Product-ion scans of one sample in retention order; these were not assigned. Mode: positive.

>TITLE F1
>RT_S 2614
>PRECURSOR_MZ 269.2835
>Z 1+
M/Z,Intensity
54.955,0.313
56.982,0.115
68.981,0.058
71.036,0.041
81.105,0.065
97.030,0.042
98.998,1.000
107.077,0.032
123.048,0.032
125.087,0.038
185.102,0.030
227.016,0.030

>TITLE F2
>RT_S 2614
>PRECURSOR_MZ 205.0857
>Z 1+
M/Z,Intensity
54.922,0.186
58.889,0.155
71.007,0.093
83.112,0.190
88.010,0.218
93.059,0.106
95.076,0.084
96.911,0.175
109.123,0.111
114.893,0.099
119.004,0.325
121.083,0.167
122.137,0.099
123.093,0.188
133.090,0.101
134.977,0.153
136.084,0.108
147.027,0.097
148.097,0.169
149.004,0.456
150.100,1.000
159.917,0.217
162.941,0.129
164.044,0.105
165.117,0.233
169.902,0.085
178.108,0.443
191.235,0.194

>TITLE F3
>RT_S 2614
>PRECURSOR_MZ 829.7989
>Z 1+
M/Z,Intensity
81.092,0.111
95.058,0.117
95.953,0.065
111.084,0.078
183.942,0.711
184.955,0.068
204.014,0.067
221.081,0.085
239.120,0.069
281.071,0.112
299.113,0.257
344.861,0.075
354.754,0.179
355.069,0.224
358.844,0.094
524.558,0.238
525.535,0.232
552.528,0.138
553.619,0.118
570.616,0.135
571.672,0.478
572.554,1.000
574.318,0.061
575.157,0.085
575.587,0.179
647.513,0.072
648.667,0.234
772.570,0.121

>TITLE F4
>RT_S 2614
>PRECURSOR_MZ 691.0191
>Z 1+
M/Z,Intensity
102.088,0.088
161.051,0.085
202.071,0.104
231.105,0.083
369.310,1.000
384.940,0.149
397.832,0.108
398.776,0.146
413.658,0.156
438.714,0.093
455.923,0.101
464.899,0.365
476.113,0.098
479.722,0.154
480.307,0.212
482.784,0.122
486.239,0.081
507.069,0.290
507.877,0.140
510.747,0.123
512.153,0.110
521.835,0.204
538.912,0.102
548.956,0.839
553.996,0.110
564.774,0.121
566.523,0.088
629.651,0.080

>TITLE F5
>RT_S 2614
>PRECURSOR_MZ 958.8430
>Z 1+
M/Z,Intensity
100.080,1.000
603.559,0.033
721.596,0.031

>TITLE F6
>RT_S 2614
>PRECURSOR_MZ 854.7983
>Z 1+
M/Z,Intensity
81.049,0.086
82.975,0.141
95.130,0.164
109.062,0.091
111.042,0.115
123.062,0.099
184.039,0.643
185.002,0.148
239.141,0.072
265.317,0.087
267.187,0.092
315.320,0.085
551.726,0.081
552.670,0.149
553.587,0.429
553.938,0.113
554.472,0.444
554.850,0.086
555.580,0.296
572.547,0.081
577.551,0.092
578.667,0.202
579.444,0.260
579.797,0.381
580.558,0.792
581.670,0.600
598.577,0.127
854.786,1.000

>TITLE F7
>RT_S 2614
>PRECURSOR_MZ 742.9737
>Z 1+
M/Z,Intensity
122.923,0.055
184.125,0.502
383.731,0.090
398.763,0.104
411.342,0.090
411.791,0.371
425.919,0.062
426.720,0.291
428.272,0.102
440.759,0.090
453.740,0.339
467.835,0.096
468.570,0.097
469.017,0.246
495.858,0.469
497.747,0.073
509.982,0.062
510.788,0.549
511.263,0.114
513.207,0.063
524.834,0.060
537.902,1.000
570.566,0.090
578.123,0.068
619.001,0.056
619.879,0.689
715.373,0.090
724.977,0.061

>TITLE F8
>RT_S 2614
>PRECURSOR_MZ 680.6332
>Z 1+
M/Z,Intensity
147.085,0.049
312.259,1.000
369.429,0.126
381.444,0.034
495.294,0.261
514.834,0.033
530.020,0.032
551.254,0.256
557.004,0.064
607.393,0.233
662.504,0.057
662.825,0.043
663.465,0.071
663.860,0.041

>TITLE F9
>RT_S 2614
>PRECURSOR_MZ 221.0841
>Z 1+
M/Z,Intensity
44.958,0.050
57.017,0.046
73.024,0.205
74.971,0.085
91.084,0.176
93.039,0.081
95.049,0.036
121.040,0.050
135.074,0.045
149.038,1.000
167.091,0.046
177.223,0.043
180.986,0.051
205.082,0.037
209.059,0.066

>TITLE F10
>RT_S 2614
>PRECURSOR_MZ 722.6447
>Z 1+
M/Z,Intensity
73.976,1.000
111.035,0.062
124.068,0.082
134.972,0.044
146.879,0.158
183.948,0.184
186.069,0.112
283.207,0.034
291.179,0.038
309.318,0.033
364.686,0.044
413.939,0.050
425.478,0.049
495.337,0.042
497.818,0.049
539.361,0.032
551.873,0.035
554.206,0.038
554.613,0.047
557.017,0.048
576.737,0.105
579.175,0.049
598.621,0.198
607.207,0.057
608.307,0.033
627.139,0.043
663.481,0.040
704.591,0.034

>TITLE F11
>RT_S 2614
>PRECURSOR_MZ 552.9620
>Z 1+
M/Z,Intensity
356.802,0.286
383.678,0.040
384.751,1.000
426.810,0.649
468.917,0.406
510.919,0.170

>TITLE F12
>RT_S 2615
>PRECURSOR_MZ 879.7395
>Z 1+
M/Z,Intensity
83.003,0.071
85.069,0.037
95.119,0.130
96.006,0.034
97.132,0.086
98.136,0.034
109.114,0.082
110.115,0.034
121.093,0.032
123.141,0.055
135.081,0.042
184.134,0.077
239.259,0.036
265.266,0.070
266.254,0.059
267.306,0.035
576.537,0.081
577.594,0.281
578.561,0.596
579.588,1.000
580.623,0.810
581.658,0.144
582.586,0.097
603.533,0.054
604.585,0.307
605.592,0.611
606.592,0.601

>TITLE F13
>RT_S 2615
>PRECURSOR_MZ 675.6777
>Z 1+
M/Z,Intensity
80.988,0.057
83.046,0.051
95.033,0.080
135.092,0.092
136.072,0.064
147.081,0.142
148.062,0.054
161.177,0.120
162.055,0.091
184.075,0.056
233.267,0.051
243.120,0.048
244.158,0.087
259.262,0.053
357.820,0.088
369.386,0.449
370.402,1.000
371.453,0.813
384.681,0.065
385.710,0.190
427.834,0.202
441.659,0.056
442.723,0.074
469.943,0.195
484.849,0.058
511.900,0.242
526.871,0.141
553.946,0.308

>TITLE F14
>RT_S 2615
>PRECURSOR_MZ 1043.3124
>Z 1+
M/Z,Intensity
264.163,0.083
356.697,0.399
383.753,0.071
384.747,0.627
399.810,0.087
426.719,0.320
427.196,0.106
441.948,0.152
442.525,0.075
467.670,0.079
468.874,0.466
469.327,0.114
483.830,0.204
509.822,0.089
510.838,0.528
511.296,0.074
511.679,0.107
520.943,0.113
522.736,0.142
524.933,0.073
525.962,0.439
550.925,0.074
551.971,0.136
552.950,1.000
560.948,0.071
584.914,0.217
604.974,0.086
634.949,0.081

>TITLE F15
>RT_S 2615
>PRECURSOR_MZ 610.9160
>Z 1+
M/Z,Intensity
73.054,0.112
91.125,0.054
149.002,0.074
167.141,0.055
221.070,0.109
221.937,0.077
239.098,0.062
240.108,0.111
284.933,0.141
285.997,0.076
299.148,0.117
299.904,0.078
300.265,0.085
355.096,0.559
355.978,1.000
378.777,0.080
384.747,0.143
399.683,0.055
415.824,0.066
418.938,0.058
427.017,0.125
462.839,0.065
468.769,0.117
483.790,0.079
510.952,0.217
514.960,0.116
542.637,0.092
543.042,0.095

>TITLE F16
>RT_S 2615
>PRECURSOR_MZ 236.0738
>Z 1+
M/Z,Intensity
44.916,0.038
55.909,0.066
56.960,0.365
57.984,0.117
58.957,0.049
76.960,0.083
94.971,0.411
102.112,0.096
104.088,0.159
105.045,0.111
106.954,0.035
133.104,0.060
135.027,0.046
140.987,0.477
158.924,0.036
179.160,0.076
180.085,0.348
194.077,0.044
219.143,1.000

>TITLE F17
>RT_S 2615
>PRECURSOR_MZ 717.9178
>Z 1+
M/Z,Intensity
184.050,1.000
357.848,0.139
358.831,0.170
384.715,0.155
385.784,0.138
386.799,0.451
401.851,0.260
425.856,0.159
427.686,0.147
428.835,0.638
442.737,0.257
470.665,0.298
471.021,0.362
483.860,0.135
485.742,0.228
486.802,0.203
498.896,0.141
511.989,0.142
512.874,0.598
516.834,0.388
523.764,0.624
525.536,0.148
544.873,0.297
553.083,0.216
565.795,0.199
580.976,0.475
608.028,0.464
658.009,0.249

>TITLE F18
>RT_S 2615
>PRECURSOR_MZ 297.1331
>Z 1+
M/Z,Intensity
54.928,0.215
56.972,0.291
69.056,0.178
71.024,0.075
73.050,0.252
74.955,0.062
81.010,0.130
85.030,0.069
91.032,0.193
93.106,0.110
95.030,0.070
97.053,0.159
111.123,0.070
121.126,0.071
125.121,0.055
133.128,0.065
135.057,0.066
139.175,0.071
199.202,0.060
224.938,0.255
226.022,0.229
227.014,1.000
227.876,0.045
228.802,0.047
229.166,0.100
281.096,0.125
282.861,0.119
283.211,0.048

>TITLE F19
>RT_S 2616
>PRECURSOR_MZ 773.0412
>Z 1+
M/Z,Intensity
148.955,0.202
167.144,0.243
184.061,0.512
221.029,1.000
222.129,0.310
225.093,0.703
239.031,0.920
240.007,0.224
294.942,0.186
296.283,0.210
299.141,0.347
370.032,0.289
397.744,0.242
422.760,0.170
423.809,0.292
438.852,0.172
465.824,0.389
495.834,0.135
507.842,0.492
511.875,0.250
523.984,0.132
533.739,0.151
540.005,0.357
575.907,0.497
603.055,0.158
712.768,0.153
755.349,0.160
756.291,0.158

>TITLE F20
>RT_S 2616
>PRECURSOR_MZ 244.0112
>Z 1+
M/Z,Intensity
54.908,0.854
57.044,0.031
69.007,0.031
73.018,0.237
81.033,0.051
83.026,1.000
95.039,0.034
107.046,0.037
109.116,0.036
112.031,0.052
113.982,0.036
132.069,0.055
133.083,0.035
134.048,0.045
135.062,0.051
136.121,0.030
140.994,0.044
147.117,0.032
147.992,0.038
157.959,0.055
160.041,0.157
160.951,0.057
162.000,0.053
184.036,0.043
188.126,0.065
198.109,0.046
215.976,0.105
226.217,0.064

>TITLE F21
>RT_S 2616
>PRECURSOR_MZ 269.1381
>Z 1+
M/Z,Intensity
45.916,0.052
54.903,0.417
55.890,0.074
56.902,0.530
68.913,0.109
71.050,0.169
72.062,0.060
81.935,0.048
83.039,0.107
84.952,0.074
88.011,0.166
94.940,0.050
99.046,1.000
99.966,0.705
104.980,0.100
107.147,0.052
109.083,0.189
111.053,0.106
158.066,0.261
174.992,0.060
183.135,0.078
197.073,0.042
199.200,0.046
200.048,0.104
223.867,0.073
228.155,0.263
235.194,0.057
251.991,0.056

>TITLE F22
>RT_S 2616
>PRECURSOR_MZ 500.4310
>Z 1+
M/Z,Intensity
58.962,0.057
73.995,1.000
102.121,0.127
203.113,0.156

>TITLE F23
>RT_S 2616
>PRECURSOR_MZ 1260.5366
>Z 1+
M/Z,Intensity
95.059,0.064
97.041,0.060
147.088,0.082
356.856,0.242
369.338,0.090
400.885,0.104
412.488,0.069
412.801,0.151
413.150,0.069
427.718,0.167
440.660,0.072
469.995,0.062
483.915,0.078
492.837,0.086
496.832,0.335
510.802,0.095
511.844,0.287
525.975,0.064
538.890,0.520
561.937,0.072
578.768,0.128
619.888,0.272
620.288,0.078
620.908,1.000
626.009,0.059
648.295,0.075
651.864,0.084
969.780,0.058

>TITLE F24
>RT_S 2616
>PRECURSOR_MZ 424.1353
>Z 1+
M/Z,Intensity
56.931,0.060
88.085,0.191
89.018,0.257
98.935,1.000
102.060,0.094
123.057,0.125
133.060,0.161
133.869,0.080
142.920,0.125
188.052,0.067
210.011,0.073
239.053,0.103
247.282,0.072
261.234,0.085
262.250,0.078
276.831,0.051
301.054,0.067
318.136,0.077
324.776,0.072
341.025,0.106
344.118,0.068
353.741,0.985
363.445,0.059
365.157,0.056
367.985,0.053
378.337,0.082
382.109,0.197
386.348,0.058

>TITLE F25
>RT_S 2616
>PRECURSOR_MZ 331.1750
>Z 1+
M/Z,Intensity
56.951,0.074
68.991,0.033
71.007,0.132
72.881,0.046
80.993,0.085
83.044,0.042
84.991,0.050
90.960,0.114
95.095,0.054
97.128,0.040
98.991,1.000
108.001,0.088
109.031,0.051
110.989,0.049
117.003,0.049
123.116,0.071
148.969,0.054
150.062,0.062
173.179,0.033
177.036,0.091
229.006,0.202
270.713,0.036
271.120,0.175
285.238,0.046
289.065,0.050
313.117,0.100

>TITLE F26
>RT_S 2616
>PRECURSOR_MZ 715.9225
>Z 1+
M/Z,Intensity
356.766,0.370
384.768,0.824
399.753,0.263
400.659,0.259
425.880,0.087
426.787,0.915
440.870,0.075
441.923,0.349
468.975,0.623
472.804,0.097
479.773,0.143
483.902,0.302
493.752,0.094
495.825,0.092
510.945,1.000
514.723,0.337
515.101,0.113
515.825,0.122
521.748,0.102
536.749,0.115
542.857,0.240
543.251,0.130
563.949,0.159
564.869,0.076
565.178,0.075
578.967,0.594
592.021,0.178
606.050,0.314

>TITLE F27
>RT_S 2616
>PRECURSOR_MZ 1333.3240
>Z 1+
M/Z,Intensity
93.062,0.042
136.952,0.035
147.045,0.117
161.065,0.102
162.104,0.061
184.842,0.055
203.244,0.054
219.168,0.111
243.138,0.058
247.223,0.053
300.011,0.035
369.367,1.000
369.896,0.039
370.434,0.646
507.082,0.061
623.624,0.038
997.603,0.033
1142.686,0.032

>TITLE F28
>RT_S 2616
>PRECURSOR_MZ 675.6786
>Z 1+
M/Z,Intensity
95.068,0.053
109.062,0.047
135.157,0.102
147.075,0.114
161.013,0.065
175.093,0.052
189.165,0.052
203.193,0.038
233.199,0.055
243.178,0.054
257.191,0.037
259.206,0.037
273.338,0.046
305.202,0.048
354.749,0.060
369.415,1.000
370.111,0.050
382.737,0.085
397.778,0.068
398.924,0.080
424.671,0.057
425.002,0.088
466.690,0.086
467.086,0.074
481.864,0.053
508.943,0.135
523.846,0.109
550.940,0.239

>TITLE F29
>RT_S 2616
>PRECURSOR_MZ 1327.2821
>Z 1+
M/Z,Intensity
107.978,0.061
109.122,0.065
121.094,0.103
134.865,0.148
147.020,0.108
161.132,0.174
162.991,0.075
173.004,0.125
189.150,0.071
191.060,0.073
243.112,0.101
247.236,0.071
264.047,0.098
369.324,1.000
370.334,0.455
533.216,0.051
545.861,0.053
565.915,0.095
616.860,0.065
626.846,0.061
648.779,0.062
650.764,0.062
674.790,0.079
772.220,0.084
794.876,0.049
944.176,0.044
1188.444,0.097
1314.811,0.073

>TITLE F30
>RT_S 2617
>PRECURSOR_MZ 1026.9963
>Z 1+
M/Z,Intensity
81.055,0.113
83.116,0.037
95.102,0.094
97.047,0.039
107.088,0.051
119.082,0.049
121.119,0.058
123.102,0.067
133.071,0.050
135.146,0.147
147.050,0.272
149.065,0.092
161.111,0.235
165.159,0.046
175.092,0.132
179.196,0.035
189.164,0.057
203.224,0.054
205.150,0.039
215.105,0.048
219.134,0.035
229.172,0.042
233.146,0.039
243.206,0.091
247.180,0.053
257.243,0.052
273.180,0.039
369.417,1.000

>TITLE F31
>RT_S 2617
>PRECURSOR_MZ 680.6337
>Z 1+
M/Z,Intensity
68.900,0.069
83.006,0.090
95.104,0.126
123.159,0.077
151.144,0.145
162.091,0.127
225.001,0.086
264.265,0.099
298.356,0.088
312.270,0.656
313.314,1.000
314.214,0.215
341.331,0.079
369.433,0.158
370.074,0.070
371.352,0.205
385.397,0.068
474.996,0.097
492.669,0.125
496.357,0.082
508.766,0.080
509.160,0.074
550.828,0.131
553.309,0.115
593.543,0.128
609.674,0.090
619.390,0.080
641.152,0.093

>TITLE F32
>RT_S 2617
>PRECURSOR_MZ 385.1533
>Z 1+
M/Z,Intensity
74.047,0.132
91.022,0.338
99.077,0.239
149.097,0.222
149.977,0.093
161.944,0.270
167.007,0.211
169.123,0.123
217.785,0.094
219.143,0.124
221.042,0.313
223.043,0.325
225.017,0.793
226.024,0.348
226.989,1.000
228.946,0.219
239.032,0.198
240.153,0.243
241.079,0.488
245.897,0.206
282.974,0.154
297.003,0.259
298.118,0.379
299.155,0.203
300.805,0.242
301.115,0.270
328.014,0.092
359.133,0.276

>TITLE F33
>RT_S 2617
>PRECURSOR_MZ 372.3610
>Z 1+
M/Z,Intensity
56.977,0.278
71.026,0.356
72.984,0.403
74.020,0.158
83.107,0.170
91.078,0.465
95.062,0.147
96.058,0.153
101.061,0.437
109.104,0.142
110.086,0.152
111.086,0.843
112.074,0.315
129.096,1.000
130.064,0.322
135.087,0.157
136.160,0.268
147.055,0.453
148.104,0.481
149.064,0.309
150.023,0.181
151.069,0.236
162.091,0.194
163.161,0.211
284.925,0.185
286.036,0.516
356.039,0.366
359.057,0.299

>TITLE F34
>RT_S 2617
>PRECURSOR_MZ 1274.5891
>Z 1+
M/Z,Intensity
108.941,0.256
119.156,0.269
133.173,0.276
135.093,0.690
147.167,0.568
161.156,0.463
200.987,0.246
243.298,0.425
356.345,0.299
356.756,1.000
369.287,0.590
384.764,0.524
486.721,0.263
532.925,0.271
550.093,0.348
564.964,0.326
603.334,0.298
606.233,0.358
650.229,0.531
650.572,0.265
666.219,0.383
668.228,0.486
693.119,0.309
694.132,0.345
708.097,0.797
710.190,0.773
736.345,0.391
750.295,0.377

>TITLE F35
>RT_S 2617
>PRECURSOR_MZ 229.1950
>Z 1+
M/Z,Intensity
54.949,0.048
68.994,0.128
80.992,0.038
88.109,0.061
95.049,0.054
100.034,1.000
105.048,0.034
114.077,0.111
115.007,0.055
121.088,0.050
133.128,0.051
135.019,0.031
142.071,0.045
145.045,0.042
147.111,0.052
159.038,0.034
173.089,0.048
187.113,0.032

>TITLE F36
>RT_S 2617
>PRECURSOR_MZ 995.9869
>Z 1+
M/Z,Intensity
111.078,0.223
132.901,0.229
137.037,0.317
175.027,0.247
184.060,0.439
202.140,0.155
206.935,0.213
209.207,0.166
225.737,0.173
226.237,0.135
240.108,0.203
249.085,0.145
303.257,0.305
321.225,0.285
338.262,0.851
368.946,0.248
369.311,1.000
429.490,0.132
437.084,0.179
443.707,0.165
444.720,0.142
514.051,0.374
637.222,0.129
643.958,0.201
749.892,0.235
905.796,0.220
910.836,0.221
953.788,0.170

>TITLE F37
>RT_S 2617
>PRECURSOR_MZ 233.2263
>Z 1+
M/Z,Intensity
54.895,0.140
57.004,0.905
58.982,0.278
67.007,0.174
69.051,0.482
79.043,0.216
81.050,0.562
83.068,0.356
93.090,0.651
95.132,0.824
96.975,0.118
105.122,0.169
107.055,0.905
109.119,0.540
119.095,0.200
121.033,1.000
122.927,0.145
135.083,0.605
145.006,0.201
149.130,0.624
159.065,0.268
163.076,0.267
173.114,0.126
177.060,0.943
178.053,0.157
191.134,0.356
205.158,0.145
215.078,0.280

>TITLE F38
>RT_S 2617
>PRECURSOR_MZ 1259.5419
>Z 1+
M/Z,Intensity
355.751,0.108
356.864,0.127
369.316,0.100
383.757,0.098
397.368,0.103
411.684,0.162
425.661,0.094
426.901,0.157
452.912,0.137
453.955,0.094
468.751,0.100
494.672,0.108
495.223,0.083
495.886,0.209
496.865,0.104
510.955,0.176
511.725,0.109
513.941,0.144
535.940,0.126
537.003,0.262
537.700,0.123
538.009,0.250
542.705,0.093
618.799,0.598
619.353,0.092
619.878,1.000
620.949,0.126
645.093,0.102

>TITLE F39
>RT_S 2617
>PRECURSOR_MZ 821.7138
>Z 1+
M/Z,Intensity
97.070,0.041
124.845,0.045
146.994,0.081
163.989,0.328
184.105,0.965
185.137,0.151
312.358,0.253
369.298,0.061
497.549,0.040
522.702,0.066
524.601,0.151
540.172,0.048
547.258,0.037
547.646,0.064
548.540,0.155
549.352,0.090
550.550,0.128
565.629,0.037
575.450,0.040
576.650,0.077
577.483,0.061
638.310,0.071
679.999,0.040
680.692,1.000
681.099,0.090
681.687,0.063
762.562,0.096
765.615,0.041

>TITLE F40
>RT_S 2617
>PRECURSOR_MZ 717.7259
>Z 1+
M/Z,Intensity
86.113,0.064
184.088,1.000
358.823,0.099
384.789,0.097
386.720,0.237
400.949,0.067
401.807,0.086
402.721,0.070
428.794,0.341
443.398,0.071
443.745,0.099
470.433,0.087
470.821,0.191
485.959,0.120
495.800,0.091
510.736,0.078
512.891,0.303
516.815,0.068
523.849,0.188
538.864,0.072
544.878,0.166
565.767,0.112
575.496,0.067
581.069,0.326
593.958,0.124
607.980,0.223
699.709,0.076
700.835,0.076

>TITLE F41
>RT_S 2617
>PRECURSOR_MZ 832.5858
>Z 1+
M/Z,Intensity
95.111,0.033
146.983,0.131
148.935,0.044
184.115,1.000
225.005,0.037
239.059,0.031
268.987,0.033
280.970,0.069
299.092,0.128
355.066,0.321
358.971,0.051
415.343,0.043
418.925,0.039
429.115,0.037
572.399,0.036
573.471,0.045
627.692,0.056
629.179,0.033
649.602,0.455
773.570,0.084

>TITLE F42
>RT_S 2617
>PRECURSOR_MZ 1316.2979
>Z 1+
M/Z,Intensity
109.128,0.149
147.095,0.235
184.033,0.036
189.162,0.058
200.966,0.048
229.264,0.062
233.272,0.074
247.089,0.119
259.097,0.047
313.346,0.045
367.433,0.032
368.880,0.129
369.293,1.000
470.731,0.066
505.876,0.064
681.952,0.061
713.618,0.072
723.588,0.088
801.709,0.038
808.804,0.033
860.305,0.074
1052.195,0.130
1229.949,0.063
1299.833,0.041

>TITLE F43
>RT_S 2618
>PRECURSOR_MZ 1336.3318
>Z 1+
M/Z,Intensity
103.971,0.065
120.138,0.072
125.168,0.048
133.082,0.104
135.102,0.148
160.927,0.051
162.095,0.071
176.108,0.053
189.199,0.044
257.210,0.068
288.227,0.094
311.083,0.064
369.274,0.613
370.307,1.000
370.697,0.183
371.080,0.109
371.435,0.113
372.351,0.171
432.666,0.049
438.345,0.058
494.450,0.047
533.874,0.074
547.934,0.049
598.127,0.048
724.746,0.047
801.791,0.090
817.297,0.043
909.125,0.055

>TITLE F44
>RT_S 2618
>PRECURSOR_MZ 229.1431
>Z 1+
M/Z,Intensity
54.958,0.069
68.980,0.162
81.093,0.044
83.055,0.046
92.970,0.036
95.068,0.093
100.071,1.000
105.083,0.079
107.060,0.038
109.095,0.049
114.070,0.124
115.012,0.081
119.033,0.057
121.119,0.054
131.107,0.037
133.059,0.079
135.025,0.046
145.041,0.053
147.036,0.090
150.992,0.054
159.086,0.064
173.067,0.100
187.069,0.031

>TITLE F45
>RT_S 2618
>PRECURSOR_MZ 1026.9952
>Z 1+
M/Z,Intensity
78.933,0.089
81.025,0.237
95.094,0.431
107.082,0.236
108.998,0.330
121.007,0.218
123.122,0.161
135.070,0.258
136.026,0.215
137.091,0.103
147.130,0.548
148.150,0.169
149.117,0.352
161.096,0.528
163.206,0.138
164.969,0.088
175.084,0.349
176.099,0.180
201.139,0.158
203.067,0.146
215.094,0.152
216.109,0.143
233.202,0.083
244.247,0.105
247.205,0.147
248.240,0.117
369.402,1.000
371.374,0.529

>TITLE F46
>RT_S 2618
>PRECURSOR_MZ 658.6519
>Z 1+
M/Z,Intensity
81.087,0.467
89.021,0.039
92.962,0.061
95.086,0.119
109.098,0.083
123.070,0.056
133.113,0.073
135.156,0.053
149.087,0.045
161.011,0.087
163.009,0.044
189.081,0.055
207.243,0.056
223.212,0.056
243.245,0.051
356.281,0.049
356.659,0.070
369.326,0.256
370.444,1.000
382.379,0.313
396.419,0.063
465.874,0.056
492.563,0.049
492.948,0.040
507.863,0.119
534.819,0.130
617.014,0.107
620.028,0.041

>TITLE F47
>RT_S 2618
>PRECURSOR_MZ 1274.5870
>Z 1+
M/Z,Intensity
94.960,0.446
107.104,0.518
122.007,0.369
133.152,0.411
135.174,0.412
147.058,0.565
356.060,0.724
369.403,0.418
383.840,0.884
492.687,0.430
503.947,0.611
533.819,0.464
538.997,0.377
575.870,0.401
577.728,0.383
604.949,0.566
605.919,0.683
607.092,0.469
625.386,0.366
634.953,0.363
647.084,0.476
649.113,0.361
665.014,0.428
691.406,0.389
706.990,0.638
709.119,1.000
751.219,0.431
1074.624,0.382

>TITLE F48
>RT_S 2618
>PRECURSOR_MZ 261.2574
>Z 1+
M/Z,Intensity
54.979,0.212
57.037,0.417
67.008,0.170
68.982,0.274
70.976,0.247
79.059,0.129
81.048,0.485
83.032,0.171
84.996,0.207
93.038,0.468
95.043,0.615
97.124,0.232
107.001,0.739
109.144,0.580
121.101,0.752
123.149,0.209
135.060,0.931
137.171,0.133
146.971,0.097
149.100,1.000
160.007,0.106
163.160,0.296
164.993,0.089
177.024,0.186
179.095,0.096
191.175,0.198
205.107,0.181
219.058,0.291

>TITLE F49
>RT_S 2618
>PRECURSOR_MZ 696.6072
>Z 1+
M/Z,Intensity
186.804,0.149
222.798,0.243
227.126,0.311
264.176,0.224
279.122,0.156
311.255,0.477
328.357,0.284
386.677,0.507
401.100,0.190
412.091,0.310
423.896,0.174
428.748,0.218
439.111,0.157
442.721,0.406
443.438,0.159
444.865,0.165
459.345,0.170
470.748,0.720
485.865,0.353
512.815,0.605
526.949,0.396
527.949,0.805
550.420,0.158
554.794,0.702
555.129,1.000
586.829,0.251
633.316,0.217
678.843,0.320

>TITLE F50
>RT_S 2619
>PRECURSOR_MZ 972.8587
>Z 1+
M/Z,Intensity
101.945,0.347
114.081,0.621
206.173,0.268
264.205,0.973
277.348,0.377
284.016,0.411
313.206,0.662
313.715,0.279
357.714,0.320
471.218,0.295
472.368,0.471
504.024,0.270
538.746,0.245
543.064,0.310
574.906,0.277
587.622,0.260
589.756,0.334
627.716,0.365
630.617,0.320
673.586,1.000
687.487,0.281
687.817,0.270
721.514,0.264
782.723,0.556
809.507,0.460
855.379,0.245
876.638,0.284
912.674,0.847

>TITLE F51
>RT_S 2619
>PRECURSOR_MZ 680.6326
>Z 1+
M/Z,Intensity
137.130,0.140
184.060,0.224
205.106,0.108
209.173,0.289
243.034,0.127
311.290,1.000
336.079,0.136
359.669,0.141
369.282,0.328
370.352,0.257
370.827,0.147
371.309,0.580
372.315,0.370
401.861,0.115
429.771,0.271
435.654,0.109
445.071,0.125
452.354,0.159
471.819,0.302
472.560,0.116
514.017,0.274
528.776,0.120
556.054,0.512
562.443,0.126
587.882,0.136
602.802,0.124
661.556,0.872
662.445,0.130

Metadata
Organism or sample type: Homo sapiens
Acquired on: Orbitrap Eclipse
Method: MS/MS in quadrupole linear ion trap
Material: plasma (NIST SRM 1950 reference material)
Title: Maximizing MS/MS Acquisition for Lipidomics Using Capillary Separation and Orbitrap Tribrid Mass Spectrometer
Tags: lipidomics, nanoLC, tribrid instrument
